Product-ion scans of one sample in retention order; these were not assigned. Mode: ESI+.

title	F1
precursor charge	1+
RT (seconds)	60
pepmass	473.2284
(65.908, 3);
(65.972, 3);
(70.066, 5);
(80.060, 4);
(86.097, 3);
(91.018, 4);
(116.071, 4);
(119.880, 3);
(160.076, 23);
(162.092, 4);
(187.108, 7);
(222.266, 4);
(249.061, 9);
(270.291, 4);
(280.720, 3);
(309.197, 11);
(327.207, 100);
(328.211, 20);
(365.933, 5);
(370.091, 4);
(372.158, 4);
(473.229, 27)

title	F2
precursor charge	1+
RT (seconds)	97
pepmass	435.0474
(149.024, 1);
(256.015, 1);
(258.012, 100);
(259.016, 22);
(260.009, 35);
(261.013, 2)

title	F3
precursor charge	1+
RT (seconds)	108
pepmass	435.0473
(74.060, 1);
(85.029, 2);
(102.055, 2);
(120.066, 3);
(130.066, 3);
(132.081, 2);
(149.024, 2);
(157.061, 2);
(159.092, 1);
(163.039, 3);
(187.087, 1);
(256.015, 2);
(257.019, 1);
(258.012, 100);
(259.016, 19);
(260.009, 35);
(261.012, 2);
(270.124, 2);
(288.134, 1)

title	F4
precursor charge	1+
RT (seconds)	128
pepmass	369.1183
(86.097, 2);
(117.034, 2);
(145.029, 29);
(146.032, 3);
(147.077, 1);
(177.055, 100);
(178.058, 12)

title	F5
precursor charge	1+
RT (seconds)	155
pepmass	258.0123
(187.985, 1);
(188.980, 1);
(212.980, 1);
(258.012, 100)

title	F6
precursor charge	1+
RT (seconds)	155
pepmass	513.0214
(256.015, 90);
(257.019, 12);
(258.012, 100);
(259.016, 6);
(260.009, 6)

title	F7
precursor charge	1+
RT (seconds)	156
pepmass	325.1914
(70.065, 8);
(79.054, 3);
(86.097, 4);
(87.044, 4);
(91.888, 6);
(91.891, 4);
(93.021, 3);
(98.060, 3);
(100.001, 3);
(105.070, 4);
(110.097, 4);
(144.065, 3);
(160.076, 9);
(163.039, 9);
(178.208, 3);
(184.076, 4);
(205.123, 3);
(307.181, 5);
(309.197, 3);
(325.191, 100)

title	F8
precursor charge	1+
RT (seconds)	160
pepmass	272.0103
(69.070, 2);
(70.065, 5);
(86.097, 2);
(91.890, 2);
(100.899, 2);
(112.076, 4);
(121.065, 2);
(140.071, 3);
(141.055, 2);
(165.021, 3);
(168.102, 4);
(184.980, 6);
(199.991, 2);
(207.043, 7);
(209.040, 2);
(242.012, 96);
(243.016, 13);
(244.009, 33);
(247.871, 2);
(248.901, 2);
(255.007, 5);
(272.010, 100)

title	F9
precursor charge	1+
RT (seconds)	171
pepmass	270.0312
(57.045, 3);
(86.097, 1);
(200.999, 1);
(270.031, 100)

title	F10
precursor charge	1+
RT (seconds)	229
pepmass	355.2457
(81.070, 5);
(90.977, 2);
(91.891, 2);
(95.086, 3);
(105.070, 2);
(107.086, 4);
(109.101, 2);
(119.086, 4);
(133.102, 3);
(135.117, 2);
(145.102, 3);
(147.117, 2);
(159.117, 3);
(161.133, 2);
(173.133, 2);
(199.149, 2);
(202.144, 2);
(207.008, 2);
(213.164, 4);
(259.168, 2);
(260.969, 2);
(355.246, 100)

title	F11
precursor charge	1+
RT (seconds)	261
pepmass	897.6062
(80.948, 91);
(82.945, 8);
(91.890, 4);
(319.243, 2);
(337.252, 2);
(355.263, 31);
(356.268, 6);
(357.279, 2);
(373.274, 18);
(374.278, 2);
(399.083, 2);
(426.323, 3);
(431.277, 5);
(453.260, 14);
(454.263, 4);
(489.236, 24);
(489.319, 100);
(489.355, 3);
(490.239, 7);
(490.322, 31);
(491.234, 2);
(491.316, 5)

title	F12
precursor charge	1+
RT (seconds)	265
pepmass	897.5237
(80.948, 100);
(82.945, 11);
(91.889, 2);
(96.915, 1);
(135.035, 1);
(205.934, 2);
(332.028, 2);
(355.262, 2);
(377.756, 2);
(409.864, 2);
(435.765, 2);
(437.268, 2);
(443.841, 2);
(453.259, 14);
(489.236, 25);
(489.318, 3);
(490.239, 7);
(491.233, 2);
(491.312, 2);
(507.327, 2);
(731.122, 2)

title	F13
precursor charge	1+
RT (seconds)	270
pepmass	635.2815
(130.963, 2);
(179.994, 2);
(210.050, 19);
(211.058, 10);
(212.067, 11);
(218.107, 2);
(224.066, 100);
(225.069, 9);
(273.811, 2);
(289.942, 3);
(311.137, 13);
(313.153, 10);
(333.119, 41);
(334.121, 8);
(335.135, 47);
(336.137, 6);
(345.119, 12);
(345.155, 2);
(347.135, 11);
(379.893, 2);
(468.266, 2);
(531.669, 2)

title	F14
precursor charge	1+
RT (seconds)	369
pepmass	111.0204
(55.055, 2);
(56.050, 2);
(58.066, 4);
(69.045, 4);
(69.070, 2);
(70.065, 13);
(72.937, 3);
(77.999, 2);
(82.065, 3);
(83.049, 2);
(83.060, 4);
(87.004, 51);
(88.004, 100);
(89.002, 54);
(90.948, 3);
(91.888, 2);
(91.891, 3);
(93.045, 3);
(96.009, 4);
(97.010, 61);
(98.007, 32);
(106.015, 4)

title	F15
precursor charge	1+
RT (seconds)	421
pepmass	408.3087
(81.019, 100);
(89.060, 13);
(94.026, 31);
(95.086, 4);
(97.065, 5);
(108.042, 10);
(115.076, 4);
(122.058, 5);
(136.074, 10);
(150.089, 15);
(151.097, 4);
(164.105, 13);
(178.121, 10);
(192.137, 10);
(195.124, 8);
(206.152, 12);
(221.175, 20);
(236.162, 8);
(248.163, 7);
(250.178, 76);
(251.181, 10);
(266.173, 17)

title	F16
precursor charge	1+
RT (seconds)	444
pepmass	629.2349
(54.915, 5);
(62.975, 4);
(71.085, 5);
(160.013, 4);
(247.196, 5);
(292.890, 5);
(331.103, 100);
(332.107, 17);
(343.103, 21);
(454.729, 5);
(530.735, 5);
(609.224, 5)

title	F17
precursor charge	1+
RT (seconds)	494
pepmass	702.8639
(90.977, 48);
(158.964, 58);
(159.967, 2);
(226.952, 100);
(227.955, 4);
(294.940, 4);
(362.927, 12);
(430.914, 2)

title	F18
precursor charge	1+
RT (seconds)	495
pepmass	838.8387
(90.977, 40);
(116.124, 2);
(158.964, 50);
(226.952, 100);
(227.955, 5);
(231.087, 2);
(361.393, 2);
(362.927, 9);
(420.178, 3);
(430.913, 8)

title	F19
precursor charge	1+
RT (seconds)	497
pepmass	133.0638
(64.928, 2);
(65.026, 1);
(79.997, 2);
(86.097, 5);
(88.004, 7);
(89.002, 100);
(90.001, 16);
(91.001, 4);
(93.045, 2);
(97.010, 5);
(98.007, 62);
(99.006, 10);
(100.006, 3);
(100.014, 3);
(101.012, 4);
(107.013, 4);
(115.964, 4);
(117.960, 39);
(118.968, 5);
(119.957, 5);
(123.965, 2);
(133.064, 8)

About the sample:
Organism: Homo sapiens
Acquired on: Q Exactive
Preparation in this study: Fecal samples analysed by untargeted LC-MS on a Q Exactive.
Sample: material: feces; clinical group: inflammatory bowel disease
Data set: IBD Stool Samples Metabolomics
